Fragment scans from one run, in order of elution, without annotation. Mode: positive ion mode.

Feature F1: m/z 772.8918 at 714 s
725.8323,100.0
725.4986,84.9
726.1674,81.5
496.3332,48.1
117.0966,41.4
175.1381,40.8
438.2919,36.1
482.3180,34.7
511.3397,34.7
419.2646,33.7
563.3800,32.6
447.2936,32.3
453.2976,30.0
726.5037,28.2
505.3348,27.7
767.5130,26.8
679.4581,26.1
467.3150,24.9
525.3523,24.7
409.2728,24.2
389.2536,22.6
157.1263,22.4
87.0512,22.1
395.2607,22.1
157.1122,21.5
651.4360,21.2
477.3084,21.0
186.1295,20.9

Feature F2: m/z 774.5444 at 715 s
774.5336,100.0
725.8365,14.6
725.4998,10.8
726.1708,8.6
511.3392,5.5
453.2945,5.2
117.0966,5.1
395.2541,4.4
409.2715,4.4
726.5060,4.2
467.3100,4.1
389.2522,4.0
424.2800,4.0
482.3130,3.9
679.4638,3.6
447.2981,3.5
438.2924,3.5
361.2238,3.4
540.3618,3.3
709.4744,3.3
380.2532,3.2
569.3860,3.2
438.7969,3.1
767.5087,3.1
505.3381,2.9
554.3755,2.8
233.1802,2.8
157.1292,2.8

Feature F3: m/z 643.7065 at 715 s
640.9227,100.0
512.3270,63.0
640.4247,46.3
431.2866,46.0
373.2442,44.6
641.4252,41.2
467.3118,41.1
599.3933,39.5
525.8472,38.4
612.4113,37.7
454.2865,37.0
446.2890,36.0
628.4193,35.6
482.3174,34.9
151.0909,34.4
541.3516,33.3
525.3574,32.8
410.2667,32.6
468.2988,32.3
381.2385,31.8
409.2683,31.8
467.8148,31.2
482.8189,31.1
591.3936,30.5
409.7776,30.3
621.4216,30.0
438.7918,29.6
606.3988,29.1

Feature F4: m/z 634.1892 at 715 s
226.9578,100.0
631.4005,69.4
446.2921,60.2
117.0982,51.8
395.2578,46.9
525.3524,45.0
526.3454,43.6
632.4079,41.7
504.3287,41.2
533.3547,38.8
424.2835,37.9
175.1417,37.4
361.2240,36.6
518.3412,36.3
373.2388,35.2
328.2122,35.0
419.2725,32.8
482.3263,32.5
562.3735,32.5
435.2559,32.3
158.9698,31.7
453.2982,30.6
490.3164,30.6
583.4016,28.2
350.2213,27.9
563.3836,27.7
540.3623,27.4
511.3375,27.1

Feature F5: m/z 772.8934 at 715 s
725.4977,100.0
725.8328,82.2
726.1631,74.2
496.3346,48.5
767.5156,46.9
117.0975,46.1
569.3792,46.1
447.2944,44.9
467.3128,44.4
726.4984,43.7
511.3342,42.9
409.2686,40.3
233.1803,36.7
438.2943,35.6
424.2769,34.6
540.3622,34.2
477.3076,33.7
709.4670,32.4
482.3211,31.9
737.5022,31.8
186.1294,31.5
395.2525,31.4
419.2617,30.9
175.1391,30.8
453.2949,30.2
99.0858,29.7
535.3474,27.8
679.4683,27.7

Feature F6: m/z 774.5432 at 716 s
725.8293,100.0
482.3169,61.2
725.4973,60.5
467.3113,54.5
453.2911,52.7
540.3575,51.6
117.0963,47.2
726.1672,46.4
424.2720,43.8
569.3809,42.2
157.1276,41.6
496.3314,39.4
438.2903,37.7
447.2931,36.7
737.5014,35.3
511.8366,34.1
419.2655,32.7
767.5153,32.6
709.4698,32.5
409.2700,32.3
525.3519,31.7
651.4282,30.6
679.4554,30.0
726.5028,30.0
505.3423,29.8
511.3384,29.7
186.1275,29.2
482.8178,29.2

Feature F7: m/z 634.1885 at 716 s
226.9581,100.0
631.3980,67.0
431.2821,59.9
158.9684,56.8
533.3515,54.5
630.9098,52.5
99.0847,50.9
468.3030,45.8
475.3099,45.8
489.3179,44.9
548.3590,44.1
632.4028,44.1
417.2646,43.5
453.2918,42.4
424.2728,41.8
359.2180,40.9
490.3177,40.4
402.2594,40.1
569.3764,40.1
117.0973,39.8
439.2794,39.6
496.3371,39.6
497.3242,39.0
519.3266,39.0
447.2909,38.4
518.3392,37.6
519.8418,37.6
606.4019,36.2

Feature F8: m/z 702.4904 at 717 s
226.9561,100.0
117.0978,92.4
583.3967,67.5
99.0867,65.6
577.3762,64.6
698.9529,63.4
505.3342,62.2
511.3378,59.6
598.4018,56.2
563.3683,54.0
681.9498,53.0
482.3136,51.4
424.2699,51.1
468.3010,50.8
175.1396,50.5
699.4701,48.6
409.2677,47.9
699.9671,47.6
115.0803,46.4
682.4662,46.4
562.3740,46.0
447.2851,45.8
548.8578,45.4
540.8633,45.1
371.2408,44.2
490.3158,44.2
700.4658,43.5
641.4318,42.9

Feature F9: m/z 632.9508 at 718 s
226.9575,100.0
409.2715,74.6
424.2764,71.7
158.9688,67.1
438.2888,57.3
373.2457,56.1
540.3571,53.5
460.3014,52.5
631.4073,51.8
482.3155,48.4
175.1370,42.5
446.2829,40.5
630.4153,39.8
554.8734,39.6
468.3038,38.1
389.2540,37.4
496.3298,37.4
467.3126,37.2
519.3329,37.2
490.8190,36.7
380.2493,36.5
417.2654,36.2
447.2932,36.2
233.1800,35.3
525.3571,35.0
449.2705,33.8
526.8475,33.8
623.4062,32.9

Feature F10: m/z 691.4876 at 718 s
689.4558,100.0
689.2135,99.5
497.3196,64.3
117.0961,60.2
511.3329,53.4
519.3309,52.9
446.2879,52.3
678.4529,51.6
688.9612,51.0
87.0488,50.5
505.3134,49.7
548.3504,47.9
233.1772,45.6
374.2327,42.2
115.0811,40.9
526.3516,40.6
540.3553,40.1
173.1025,39.1
453.2958,39.1
133.0915,38.8
438.2860,38.0
483.3089,37.0
555.3749,36.7
490.3123,36.5
691.4882,36.5
475.3155,36.2
504.8306,36.2
563.3695,35.9

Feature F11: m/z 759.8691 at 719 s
759.8582,100.0
460.3015,6.7
518.3451,6.3
409.2723,6.0
489.3283,5.6
467.3147,5.4
175.1369,5.2
433.2765,5.1
447.2984,5.0
438.2903,4.8
467.8173,4.8
505.3384,4.7
373.2425,4.5
431.2822,4.4
99.0852,4.2
621.4196,4.1
737.4992,4.0
547.3642,3.8
402.2636,3.7
554.3788,3.7
380.2495,3.7
679.4659,3.6
389.2540,3.4
723.4869,3.4
117.0972,3.3
496.8302,3.2
665.4509,3.2
375.2383,3.0

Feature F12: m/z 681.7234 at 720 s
678.2055,100.0
533.3541,82.5
482.3166,79.1
381.2432,70.9
446.2852,69.3
490.3153,69.0
584.3921,66.6
410.2627,65.0
475.3093,61.7
678.4460,61.7
133.0911,61.0
667.4418,60.7
533.8526,58.9
577.3799,58.6
417.2653,56.1
512.3322,56.1
548.3554,55.9
591.3938,55.2
678.7133,53.7
115.0805,52.1
157.1293,51.9
606.4005,49.7
679.4421,48.5
468.2979,47.9
644.9307,47.6
666.9520,47.3
366.2242,46.3
540.8553,46.3

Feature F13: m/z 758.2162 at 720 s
433.2785,100.0
117.0961,96.8
409.2696,80.0
518.3463,77.9
438.2879,77.0
737.5040,76.7
447.2963,75.1
489.3253,72.7
186.1298,70.7
525.8585,70.5
496.3285,70.2
460.3097,65.9
431.2842,65.7
723.4886,59.4
157.1295,58.9
547.3643,57.1
175.1390,54.3
233.1792,54.3
621.4258,47.9
467.3112,46.3
505.3375,45.7
525.3501,44.8
402.2617,44.0
489.8307,42.2
87.0517,41.3
679.4597,40.9
496.8333,40.3
438.7972,39.8

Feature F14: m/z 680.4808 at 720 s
677.4661,100.0
677.4082,79.4
678.4560,64.2
676.9637,60.4
678.2115,57.9
677.2217,57.2
133.0928,48.2
677.7213,44.6
678.7102,40.6
475.3118,40.5
677.9667,38.8
432.2771,35.3
678.9614,34.9
548.3659,33.3
665.9630,31.5
117.0950,31.2
490.3172,30.7
680.4721,30.6
540.3582,29.2
158.9683,28.5
519.8343,28.3
666.2226,28.1
562.3770,27.1
555.3655,26.6
483.3052,25.7
555.8754,25.7
599.3928,25.4
606.4009,25.4

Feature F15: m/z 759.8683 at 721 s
759.8596,100.0
431.2843,6.5
467.3136,6.2
489.3259,6.1
438.2937,5.2
496.3349,5.2
460.3074,5.1
117.0976,4.8
518.3471,4.7
737.5085,4.6
402.2649,4.6
409.2737,4.3
447.2944,4.0
505.3373,3.9
175.1394,3.8
679.4642,3.7
665.4493,3.3
373.2436,3.2
607.4034,3.1
491.3262,3.1
99.0863,3.1
433.2849,3.0
547.3633,3.0
549.3644,2.9
576.3915,2.9
438.7924,2.9
621.4277,2.9
313.2025,2.8

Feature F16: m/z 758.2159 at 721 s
175.1387,100.0
460.3085,99.1
117.0964,95.8
447.2971,94.7
431.2855,90.1
489.3279,90.1
723.4886,89.8
402.2603,87.3
518.3490,79.5
438.2911,77.3
409.2714,72.9
467.8191,67.9
621.4185,64.9
547.3634,64.8
737.5018,60.8
679.4662,59.9
433.2829,59.6
496.3329,59.4
525.3529,59.4
460.8052,58.3
373.2443,57.4
186.1314,56.3
563.3815,55.3
380.2485,54.0
157.1277,53.5
491.3223,53.0
389.2574,52.5
467.3089,52.1

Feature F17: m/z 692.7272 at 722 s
692.7170,100.0
496.3307,6.2
409.2723,5.6
175.1401,5.2
526.3504,4.5
438.2937,4.5
233.1794,4.2
525.3561,4.1
226.9573,4.0
460.3081,3.8
388.2510,3.8
592.3867,3.7
563.3656,3.7
417.2717,3.6
99.0876,3.6
475.3087,3.6
511.3459,3.6
620.4120,3.6
117.0966,3.5
554.3700,3.5
548.3577,3.5
461.2920,3.5
689.4506,3.5
431.2845,3.5
639.3963,3.4
525.8491,3.4
468.3018,3.4
115.0806,3.3

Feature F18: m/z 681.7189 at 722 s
681.7115,100.0
504.3370,5.2
526.3472,5.0
117.0971,4.8
133.0903,4.8
446.2848,4.8
555.3647,4.8
678.4505,4.5
577.3813,4.1
666.2158,3.7
548.3578,3.6
679.4548,3.6
410.2621,3.6
670.4517,3.6
447.2890,3.4
453.2993,3.3
482.3205,3.3
374.2294,3.3
490.3177,3.3
526.8495,3.3
519.3372,3.2
591.4011,3.0
467.3153,3.0
665.9420,2.9
678.2115,2.9
405.2492,2.9
432.2704,2.8
87.0511,2.8

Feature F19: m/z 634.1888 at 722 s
634.1815,100.0
438.2936,6.5
226.9583,5.9
496.3336,4.6
489.3300,4.5
402.2682,4.4
447.2994,3.9
554.3765,3.8
525.8606,3.6
583.9025,3.5
389.2575,3.5
525.3547,3.5
409.2715,3.3
158.9710,3.3
490.3113,3.1
467.3134,3.0
621.4193,2.9
380.2515,2.8
519.3320,2.8
583.3972,2.7
461.2961,2.7
577.3807,2.6
117.0964,2.6
496.8320,2.5
90.9840,2.5
439.2830,2.4
548.3593,2.4
431.2823,2.4

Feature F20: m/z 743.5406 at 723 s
740.5077,100.0
525.3564,87.9
467.3159,77.3
679.4670,74.1
447.2977,70.3
725.5007,68.6
737.5089,67.1
725.8373,66.7
438.2930,66.4
380.2501,62.7
467.8180,62.0
409.2728,59.7
496.3333,59.5
505.3381,59.4
117.0982,58.7
740.2463,58.7
563.3806,54.4
740.1809,53.1
389.2559,49.9
740.8517,49.9
621.4208,48.9
438.7953,46.0
496.8357,44.8
583.3987,44.3
175.1384,44.3
554.3749,43.3
186.1294,41.3
115.0825,38.9

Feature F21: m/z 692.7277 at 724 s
692.7202,100.0
505.3322,7.8
563.3721,7.5
525.3541,7.3
511.3388,7.0
554.3785,7.0
133.0920,6.9
438.2933,6.8
489.3192,6.7
656.4443,6.7
424.2813,6.6
389.2542,6.3
569.3830,6.0
175.1400,6.0
583.3966,5.5
689.4547,5.5
380.2502,5.5
117.0975,5.4
679.4637,5.1
475.3173,5.0
99.0885,5.0
453.2889,5.0
511.8414,4.9
467.3144,4.8
570.3777,4.5
519.3344,4.4
533.3524,4.4
447.2998,4.4

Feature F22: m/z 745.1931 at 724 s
409.2702,100.0
438.2909,95.6
467.3122,85.7
447.2955,79.1
117.0968,78.9
496.3297,78.3
525.3528,77.4
679.4611,74.2
438.7945,64.8
563.3754,63.3
737.5038,62.9
505.3384,60.4
467.8152,59.8
380.2495,56.7
389.2536,54.9
554.3741,54.0
725.8340,53.3
621.4211,51.2
725.4991,48.8
175.1382,46.1
738.5084,36.7
496.8360,36.5
215.1506,34.9
409.7735,32.8
554.8748,32.4
351.2310,32.1
186.1291,31.9
583.8995,31.1

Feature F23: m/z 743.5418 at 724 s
467.3128,100.0
496.3319,91.8
737.5021,88.3
117.0969,88.2
447.2953,85.2
409.2701,81.2
679.4614,76.5
438.2918,75.1
389.2543,70.6
505.3387,69.7
563.3778,69.6
175.1382,66.9
740.5029,65.7
525.3528,63.2
380.2499,60.8
621.4171,59.2
725.5007,51.6
554.3718,49.7
740.2467,47.6
233.1810,46.3
467.8162,43.9
186.1288,41.5
740.8431,40.3
725.8314,36.1
313.2047,35.1
740.1759,34.5
740.0000,33.5
438.7946,33.0

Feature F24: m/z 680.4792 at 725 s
677.4127,100.0
677.4637,78.4
678.4249,54.2
117.0981,51.6
175.1396,51.1
233.1800,47.7
525.3578,47.0
475.3069,45.1
533.3464,44.7
678.2062,43.8
453.2989,43.7
424.2804,42.6
677.9578,41.4
402.2709,38.7
609.3781,38.2
425.2692,37.8
409.2696,37.2
504.3303,37.2
468.2993,36.5
599.3994,36.1
666.2141,36.1
489.3177,35.9
482.8122,35.6
99.0871,35.2
115.0811,35.0
569.3844,35.0
677.2221,34.7
505.3344,34.2

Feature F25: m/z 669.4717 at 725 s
666.4562,100.0
666.2094,82.9
665.9576,62.3
666.7132,44.9
666.9588,38.2
226.9551,19.7
667.2018,19.1
667.4555,14.8
115.0815,9.7
446.2876,9.0
117.0969,7.8
439.2794,7.7
158.9689,7.5
157.1276,7.2
446.7895,7.1
667.9532,6.9
453.2959,6.8
511.3387,6.7
562.8790,6.6
613.9127,6.6
461.2964,6.3
391.2355,6.2
432.7798,6.2
526.3454,6.2
504.3300,6.2
526.8451,6.1
621.4229,6.0
405.2521,5.9

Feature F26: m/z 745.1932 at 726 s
438.2902,100.0
467.3106,94.0
447.2957,93.1
496.3299,90.7
679.4606,79.7
737.5004,78.8
409.2688,74.0
117.0970,70.2
505.3375,68.8
380.2495,65.3
525.3517,63.3
389.2528,62.8
621.4164,51.3
554.3716,50.2
438.7910,47.2
467.8125,45.7
563.3788,45.1
496.8346,44.9
175.1377,44.9
583.3935,41.0
351.2288,40.9
525.8552,40.2
409.7733,39.4
186.1302,38.0
725.5002,32.6
157.1080,31.5
233.1804,30.7
380.7517,30.0

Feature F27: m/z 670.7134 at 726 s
667.1986,100.0
667.4507,87.3
439.2858,74.7
540.3592,72.3
117.0974,69.5
497.3235,67.6
226.9545,66.5
504.3297,65.9
175.1396,63.3
388.2480,61.0
533.3527,61.0
453.2974,59.7
482.3155,54.3
562.3715,52.4
377.2164,51.5
526.3436,50.0
637.4152,48.5
548.3517,46.6
403.2487,46.4
667.6915,45.7
468.3016,45.5
562.8716,45.1
519.3347,44.2
446.2914,44.0
475.3098,43.8
598.3948,43.1
381.2398,42.5
405.2491,42.1

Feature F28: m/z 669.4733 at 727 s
666.2090,100.0
666.4573,90.0
665.9578,59.5
666.7086,41.9
666.9575,25.1
667.4470,17.3
226.9562,14.8
667.1999,14.1
526.3436,12.0
117.0962,12.0
540.3575,11.5
584.3869,11.1
410.2627,10.2
569.3792,9.6
87.0498,9.4
555.3636,9.1
475.3111,9.0
446.2857,8.8
477.3117,8.5
468.3005,8.4
504.3260,8.1
175.1401,8.0
158.9689,8.0
403.2478,7.9
432.2740,7.9
388.2444,7.8
511.3363,7.8
497.3247,7.7

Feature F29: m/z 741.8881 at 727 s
438.2907,100.0
467.3111,96.5
496.3326,87.8
409.2709,77.4
447.2957,75.2
737.5001,66.4
679.4588,63.3
505.3373,61.7
380.2498,61.6
525.3516,61.2
389.2545,60.7
621.4199,59.2
740.2441,57.6
554.3728,52.5
739.9991,49.0
563.3779,48.5
496.8347,48.1
467.8125,47.6
117.0971,46.8
409.7708,44.7
175.1385,42.3
186.1292,40.7
438.7921,39.4
583.3953,36.1
525.8533,34.9
351.2281,34.6
233.1807,28.5
554.8740,26.5

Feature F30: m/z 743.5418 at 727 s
467.3118,100.0
447.2961,91.2
737.5035,90.7
438.2912,84.6
409.2711,77.2
621.4188,73.2
496.3304,72.6
117.0970,69.3
679.4617,67.2
525.3543,65.7
563.3778,63.5
554.3735,59.6
505.3384,59.2
389.2542,58.6
380.2487,56.4
175.1387,54.1
467.8131,52.0
740.2459,49.8
740.5045,47.8
496.8359,40.9
525.8568,39.9
438.7945,36.9
583.3989,35.0
409.7740,34.3
233.1779,34.3
186.1294,34.2
680.4628,30.2
738.5114,28.4

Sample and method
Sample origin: Mus musculus
MS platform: impact
Study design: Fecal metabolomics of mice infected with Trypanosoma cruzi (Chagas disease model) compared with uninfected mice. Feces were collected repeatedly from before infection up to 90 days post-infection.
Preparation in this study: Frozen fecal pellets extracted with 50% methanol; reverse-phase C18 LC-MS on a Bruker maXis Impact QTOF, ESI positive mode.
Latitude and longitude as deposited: 32.84 N, 117.26 W
Treatment: Trypanosoma cruzi infection (CL+Luc)
Method: LC-MS C18 positive ESI, maXis Impact
Material: feces
Health: Chagas disease (infected)
Time: day 49 post-infection
Extract: 50% methanol
Infection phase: post
Keywords: Chagas, fecal, Trypanosoma cruzi
